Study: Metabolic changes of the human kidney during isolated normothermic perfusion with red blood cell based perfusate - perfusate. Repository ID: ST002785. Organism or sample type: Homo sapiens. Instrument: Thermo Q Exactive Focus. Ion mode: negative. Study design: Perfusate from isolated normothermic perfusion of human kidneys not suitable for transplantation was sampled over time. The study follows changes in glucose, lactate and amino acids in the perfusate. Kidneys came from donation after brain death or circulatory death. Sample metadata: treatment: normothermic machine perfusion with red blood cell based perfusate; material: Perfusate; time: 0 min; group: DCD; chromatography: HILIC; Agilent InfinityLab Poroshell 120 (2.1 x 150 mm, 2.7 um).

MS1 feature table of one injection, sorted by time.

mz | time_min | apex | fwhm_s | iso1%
157.005 | 12.01 | 6.4e4 | 6 | -
130.087 | 12.01 | 8.5e4 | 10 | -
159.103 | 12.02 | 6.7e4 | 23 | -
165.951 | 12.02 | 1.5e5 | 8 | -
626.837 | 12.02 | 5.2e4 | 4 | -
96.960 | 12.02 | 4.3e4 | 3 | -
366.044 | 12.02 | 4.1e4 | 2 | -
985.762 | 12.03 | 7.3e4 | 3 | -
306.875 | 12.03 | 1.7e5 | 4 | -
306.376 | 12.03 | 1.3e5 | 9 | -
484.025 | 12.03 | 4.7e4 | 3 | -
98.967 | 12.04 | 5.3e4 | 4 | -
123.989 | 12.04 | 4.3e4 | 4 | -
134.865 | 12.04 | 4.0e4 | 14 | -
96.977 | 12.04 | 3.0e4 | 3 | -
140.986 | 12.04 | 5.9e4 | 9 | -
350.740 | 12.05 | 1.4e5 | 6 | -
809.804 | 12.05 | 1.1e5 | 2 | -
633.843 | 12.05 | 1.0e5 | 8 | -
916.761 | 12.05 | 8.8e4 | 7 | -
897.783 | 12.05 | 7.7e4 | 8 | -
281.248 | 12.05 | 6.8e4 | 16 | -
311.353 | 12.05 | 5.3e4 | 6 | -
838.348 | 12.05 | 4.8e4 | 3 | -
122.033 | 12.05 | 4.0e4 | 3 | -
111.020 | 12.06 | 5.4e4 | 6 | -
797.889 | 12.06 | 5.2e4 | 9 | -
312.857 | 12.06 | 3.1e4 | 2 | -
721.824 | 12.06 | 1.0e5 | 9 | -
171.139 | 12.06 | 8.5e4 | 1 | -
174.012 | 12.06 | 7.2e4 | 6 | -
545.862 | 12.06 | 5.5e4 | 3 | -
143.035 | 12.06 | 4.3e4 | 17 | -
740.802 | 12.07 | 1.9e5 | 11 | -
307.876 | 12.07 | 1.6e5 | 5 | -
332.084 | 12.07 | 1.5e5 | 8 | -
194.410 | 12.07 | 1.3e5 | 10 | -
144.111 | 12.07 | 8.5e4 | 8 | -
250.145 | 12.07 | 6.4e4 | 4 | -
348.104 | 12.07 | 1.3e5 | 35 | -
